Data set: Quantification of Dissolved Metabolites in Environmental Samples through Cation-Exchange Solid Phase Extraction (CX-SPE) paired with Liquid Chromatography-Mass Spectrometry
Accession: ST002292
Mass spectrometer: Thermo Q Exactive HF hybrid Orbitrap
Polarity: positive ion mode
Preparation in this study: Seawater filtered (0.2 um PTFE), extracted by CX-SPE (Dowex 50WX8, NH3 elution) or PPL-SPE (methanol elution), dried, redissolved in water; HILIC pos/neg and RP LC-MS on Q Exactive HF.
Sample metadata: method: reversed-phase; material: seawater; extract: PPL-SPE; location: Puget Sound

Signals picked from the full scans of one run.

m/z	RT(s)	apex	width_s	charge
265.071	82	7.8e4	3	-
271.082	82	6.5e4	6	-
246.055	82	2.8e5	3	-
136.112	82	2.2e5	3	-
150.085	82	2.0e5	3	-
201.034	82	1.1e5	2	-
388.124	82	1.1e5	45	-
207.065	82	8.1e4	3	-
168.565	82	7.6e4	4	-
115.076	82	2.8e5	9	-
126.039	82	2.3e5	3	-
125.071	82	1.5e5	3	-
114.531	82	1.5e5	2	-
116.017	82	1.4e5	2	-
127.051	82	1.2e5	3	-
187.028	82	1.0e5	3	-
239.140	82	8.0e4	7	-
196.097	82	7.7e4	33	-
337.104	82	7.7e4	4	-
195.077	82	7.6e4	4	-
313.092	82	7.5e4	54	-
169.097	82	6.3e4	3	-
210.044	83	2.5e5	4	-
157.050	83	2.3e5	3	-
355.103	83	8.5e4	53	-
146.552	83	6.6e4	3	-
160.097	83	8.7e4	6	-
365.135	83	7.5e4	31	-
208.133	83	6.7e4	3	-
284.134	83	3.8e5	3	-
289.090	83	3.2e5	3	-
105.070	83	2.7e5	4	-
312.166	83	2.0e5	3	-
135.044	83	1.9e5	5	-
307.129	83	1.4e5	18	-
360.129	83	1.1e5	54	-
210.149	83	1.0e5	10	-
120.081	83	1.0e5	6	-
300.192	83	9.4e4	8	-
219.044	83	7.6e4	3	-
267.108	83	7.5e4	2	-
188.092	83	7.0e4	3	-
360.166	83	6.2e4	8	-
324.156	83	6.2e4	2	-
323.113	83	6.0e4	2	-
237.124	84	3.6e5	4	-
171.065	84	2.9e5	4	-
229.155	84	2.5e5	4	-
189.076	84	1.2e5	3	-
180.139	84	9.2e4	3	-
357.119	84	9.1e4	45	-
328.151	84	6.8e4	4	-
292.139	84	6.3e4	14	-
304.187	84	6.1e4	3	-
206.103	84	3.2e5	3	-
186.113	84	2.3e5	3	-
143.070	84	2.2e5	5	-
323.124	84	1.7e5	39	-
211.058	84	8.2e4	3	-
301.092	84	6.7e4	9	-
151.062	84	6.6e4	2	-
225.087	84	9.0e4	6	-
137.046	84	8.4e4	2	-
301.176	84	7.4e4	2	-
327.155	84	7.0e4	43	-
412.124	84	6.4e4	21	-
344.182	84	6.3e4	2	-
428.156	84	6.2e4	4	-
101.060	84	3.9e5	4	-
144.102	84	1.7e5	3	-
217.029	84	7.7e4	2	-
165.055	84	6.7e4	15	-
209.129	84	6.7e4	2	-
295.129	85	2.4e5	5	-
226.039	85	1.9e5	3	-
129.055	85	1.7e5	6	-
260.113	85	1.1e5	6	-
145.086	85	1.1e5	12	-
122.529	85	9.2e4	3	-
293.114	85	9.1e4	27	-
169.049	85	8.6e4	9	-
242.011	85	8.4e4	2	-
191.092	85	7.8e4	2	-
296.113	85	7.7e4	35	-
134.036	85	2.1e5	3	-
183.113	85	1.5e5	4	-
265.119	85	1.3e5	40	-
402.140	85	1.1e5	47	-
226.107	85	8.1e4	14	-
444.151	85	7.6e4	68	-
238.039	85	6.9e4	2	-
383.098	85	6.9e4	24	-
398.145	85	6.1e4	5	-
286.129	85	6.0e4	4	-
204.123	85	2.3e5	6	-
153.066	85	2.1e5	3	-
181.047	85	1.9e5	3	-
249.124	85	1.9e5	3	-
248.150	85	9.9e4	11	-
140.036	85	8.0e4	5	-
232.119	85	6.1e4	5	-
320.171	85	6.1e4	5	-
167.082	86	8.8e4	5	-
168.102	86	8.3e4	23	-
213.078	86	7.0e4	11	-
395.145	86	6.6e4	11	-
277.119	86	6.3e4	3	-
140.071	86	1.5e5	4	-
280.155	86	9.5e4	23	-
216.123	86	8.6e4	19	-
188.092	86	7.8e4	3	-
178.072	86	8.3e4	2	-
244.118	86	6.5e4	5	-
332.218	87	1.5e5	4	-
168.066	87	1.1e5	5	-
308.186	87	1.0e5	3	-
346.150	87	8.6e4	56	-
330.203	87	6.9e4	6	-
262.144	87	6.1e4	3	-
298.093	87	6.0e4	6	-
300.181	87	7.1e4	2	-
255.123	87	6.8e4	3	-
251.139	87	6.9e4	30	-
250.129	88	2.1e5	3	-
278.160	88	1.2e5	4	-
384.116	88	9.6e4	2	-
430.135	88	9.1e4	41	-
306.155	88	8.7e4	6	-
229.119	88	8.0e4	4	-
243.087	88	8.0e4	19	-
126.055	88	1.4e5	4	-
247.108	88	7.3e4	2	-
213.113	88	6.6e4	3	-
292.155	88	1.3e5	6	-
197.092	88	9.0e4	8	-
210.113	88	7.9e4	4	-
139.087	88	6.7e4	2	-
325.140	89	1.5e5	50	-
374.145	89	1.1e5	68	-
341.124	89	8.0e4	94	-
354.119	89	7.9e4	50	-
315.108	89	7.3e4	34	-
112.018	89	6.9e4	10	-
189.060	89	6.8e4	2	-
230.150	89	6.7e4	3	-
238.165	89	4.2e5	2	-
193.107	89	3.7e5	2	-
195.063	89	3.2e5	3	-
210.134	89	2.8e5	2	-
218.139	89	2.8e5	3	-
156.102	89	1.2e5	16	-
126.092	89	1.2e5	3	-
306.191	89	1.0e5	4	-
163.076	89	8.8e4	54	-
213.087	89	8.6e4	2	-
235.108	89	6.9e4	10	-
430.172	89	6.0e4	2	-
173.129	89	2.1e5	3	-
173.081	89	2.0e5	3	-
208.133	89	1.9e5	3	-
318.155	89	7.5e4	65	-
190.108	89	7.0e4	3	-
169.122	89	6.9e4	9	-
402.176	89	6.9e4	66	-
147.044	89	6.4e4	3	-
148.039	89	6.3e4	7	-
181.084	90	2.8e5	3	-
302.208	90	1.3e5	6	-
316.139	90	8.6e4	66	-
156.066	90	6.2e4	3	-
224.092	90	6.1e4	3	-
221.092	90	6.0e4	3	-
171.065	90	4.0e5	4	-
253.119	90	2.5e5	5	-
153.055	90	2.0e5	6	-
211.058	90	1.0e5	3	-
299.113	90	8.9e4	59	-
97.515	90	7.9e4	6	-
206.103	90	7.6e4	4	-
189.076	90	6.4e4	2	-
324.108	90	6.5e4	22	-
244.155	91	7.6e4	7	-
269.102	91	7.0e4	6	-
266.175	91	6.0e4	4	-
184.072	91	3.7e5	3	-
209.139	91	1.7e5	3	-
279.134	91	1.4e5	6	-
254.196	91	1.1e5	3	-
166.061	91	1.0e5	3	-
269.114	91	6.2e4	7	-
226.165	91	6.1e4	2	-
264.123	91	9.8e4	4	-
231.120	91	9.3e4	2	-
356.135	91	8.8e4	57	-
376.161	91	7.1e4	28	-
334.150	91	6.4e4	7	-
153.066	91	1.2e5	3	-
204.160	91	7.5e4	4	-
167.082	91	6.5e4	3	-
332.219	91	6.3e4	2	-
232.119	92	7.3e4	9	-
329.123	92	6.5e4	56	-
223.108	92	2.4e5	5	-
154.050	92	8.1e4	5	-
240.144	92	6.5e4	3	-
353.124	92	7.1e4	12	-
195.102	92	6.8e4	16	-
252.123	92	6.4e4	13	-
268.176	92	6.4e4	3	-
283.118	92	6.0e4	3	-
360.213	93	1.0e5	4	-
172.097	93	9.5e4	27	-
293.150	93	9.4e4	6	-
246.134	93	9.3e4	20	-
148.112	93	9.2e4	4	-
432.151	93	8.2e4	48	-
195.077	93	7.4e4	4	-
218.102	93	7.4e4	4	-
131.082	93	7.3e4	4	-
250.144	93	6.7e4	10	-
225.076	93	6.3e4	9	-
203.092	93	1.6e5	3	-
206.118	93	6.3e4	6	-
147.102	93	3.0e5	3	-
246.170	93	1.7e5	3	-
309.156	93	7.0e4	2	-
115.076	94	3.3e5	3	-
169.084	94	2.8e5	3	-
192.160	94	1.6e5	3	-
280.130	94	9.2e4	4	-
354.167	94	6.1e4	2	-
324.181	94	6.0e4	10	-
234.098	94	1.6e5	5	-
395.145	94	6.7e4	2	-
131.107	94	1.7e5	3	-
117.091	94	1.3e5	3	-
133.101	94	6.3e4	2	-
166.144	95	1.0e5	5	-
238.144	95	6.2e4	5	-
220.118	95	1.6e5	3	-
154.123	95	1.5e5	3	-
197.117	95	9.6e4	6	-
179.107	95	7.1e4	9	-
292.176	95	2.1e5	5	-
264.145	95	1.9e5	5	-
262.129	95	1.5e5	7	-
236.129	95	7.5e4	7	-
248.051	95	6.5e4	49	-
337.140	96	1.2e5	11	-
182.154	96	8.5e4	6	-
185.117	96	7.7e4	28	-
110.061	96	2.0e5	8	-
248.186	96	8.0e4	14	-
353.135	96	2.3e5	5	-
151.950	96	6.3e4	9	-
168.066	97	9.5e4	4	-
123.056	97	9.3e4	3	-
173.071	97	8.0e4	5	-
399.129	97	6.7e4	65	-
111.541	97	6.3e4	4	-
177.091	97	6.0e4	3	-
370.150	97	7.7e4	67	-
272.150	97	7.3e4	4	-
367.103	97	7.2e4	50	-
224.165	97	7.0e4	6	-
155.994	97	6.3e4	10	-
276.145	98	1.1e5	5	-
159.149	98	9.5e4	4	-
386.145	98	9.3e4	78	-
248.113	98	9.2e4	5	-
368.135	98	6.3e4	24	-
136.074	98	2.0e5	3	-
272.186	98	7.1e4	3	-
115.089	98	6.8e4	2	-
96.081	98	6.5e4	3	-
239.149	98	6.0e4	3	-
418.171	98	6.0e4	11	-
306.161	98	3.5e5	3	-
161.065	98	1.4e5	3	-
321.131	98	1.1e5	4	-
315.096	98	7.1e4	24	-
257.102	98	7.1e4	25	-
340.140	98	6.7e4	16	-
290.197	98	4.0e5	3	1
196.170	98	1.5e5	4	-
385.114	98	8.4e4	57	-
141.066	98	6.8e4	3	-
164.071	98	6.7e4	4	-
286.129	98	6.5e4	11	-
213.077	98	6.3e4	7	-
367.139	98	6.1e4	3	-
239.103	98	6.1e4	3	-
181.086	99	1.0e5	12	-
358.150	99	9.5e4	83	-
416.156	99	9.2e4	84	-
327.108	99	9.1e4	61	-
414.140	99	8.2e4	53	-
326.124	99	8.2e4	57	-
397.113	99	8.0e4	47	-
126.972	99	8.0e4	160	-
294.145	99	7.9e4	5	-
285.097	99	7.9e4	27	-
288.144	99	7.4e4	57	-
151.112	99	7.3e4	13	-
430.171	99	7.1e4	77	-
255.087	99	6.5e4	12	-
180.990	99	6.3e4	143	-
237.124	99	3.9e5	4	-
216.094	99	2.8e5	115	-
290.160	99	1.1e5	17	-
360.223	99	1.1e5	5	-
404.156	99	8.4e4	56	-
166.086	99	8.2e4	24	-
268.118	99	7.4e4	7	-
232.120	99	7.3e4	2	-
120.081	99	6.1e4	3	-
320.171	99	6.1e4	14	-
180.102	99	6.0e4	6	-
344.134	99	1.0e5	42	-
249.124	99	7.8e4	6	-
185.559	99	6.6e4	3	-
253.165	100	9.2e4	4	-
183.065	100	8.2e4	45	-
281.103	100	6.7e4	27	-
250.144	100	6.3e4	4	-
267.134	100	2.1e5	4	-
199.181	100	1.4e5	4	-
152.071	100	1.0e5	8	-
204.123	100	3.1e5	3	-
232.155	100	2.8e5	4	-
127.039	100	1.5e5	5	-
99.014	100	8.2e4	23	-
209.079	101	1.3e5	3	-
184.133	101	7.3e4	2	-
330.155	101	7.6e4	76	-
275.147	101	6.0e4	3	-
111.044	101	3.5e5	4	-
153.066	102	8.6e4	3	-
142.086	102	7.9e4	4	-
334.186	102	7.1e4	8	-
302.197	102	6.6e4	3	-
213.111	102	6.1e4	10	-
193.144	102	1.2e5	2	-
181.085	102	1.0e5	6	-
192.138	102	3.9e5	4	-
126.092	102	8.2e4	5	-
280.139	103	9.9e4	3	-
360.166	103	6.9e4	59	-
372.166	103	6.8e4	87	-
225.075	103	6.5e4	9	-
211.062	103	6.1e4	8	-
308.171	103	1.8e5	3	-
161.081	103	8.6e4	2	-
263.113	103	6.8e4	2	-
390.176	103	6.1e4	6	-
264.145	103	1.5e5	6	-
311.161	103	7.4e4	11	-
220.118	104	2.0e5	3	-
111.969	104	1.4e5	164	-
203.092	104	1.1e5	3	-
183.989	104	6.0e4	7	-
112.018	104	3.3e5	1	-
184.986	104	3.0e5	2	-
156.991	104	2.7e5	2	-
100.510	104	1.6e5	2	-
230.085	104	1.3e5	3	-
354.034	104	9.5e4	23	-
447.348	104	6.7e4	22	-
199.988	104	4.8e5	73	-
139.988	104	4.2e5	1	-
115.964	104	4.2e5	1	-
186.956	104	3.4e5	110	-
176.972	104	2.9e5	88	-
128.951	104	2.4e5	32	-
281.150	104	2.3e5	4	-
137.988	104	1.9e5	41	-
114.972	104	1.9e5	13	-
195.088	104	1.6e5	1	-
116.972	104	1.6e5	2	-
130.967	104	1.4e5	40	-
147.031	104	9.2e4	6	-
232.119	104	7.5e4	11	-
129.055	104	6.5e4	14	-
156.966	104	6.4e4	11	-
250.051	105	9.3e4	7	-
147.990	105	6.4e4	2	-
291.134	105	6.2e4	4	-
328.161	105	4.2e5	3	1
356.192	105	1.6e5	4	-
333.116	105	1.5e5	3	-
141.051	105	1.9e5	68	-
114.074	105	9.4e4	4	-
313.129	105	7.0e4	69	-
204.160	105	1.2e5	6	-
152.036	105	8.2e4	51	-
339.155	105	6.5e4	11	-
238.202	106	2.9e5	4	-
312.131	106	8.5e4	3	-
210.170	106	6.6e4	4	-
218.139	106	4.5e5	3	-
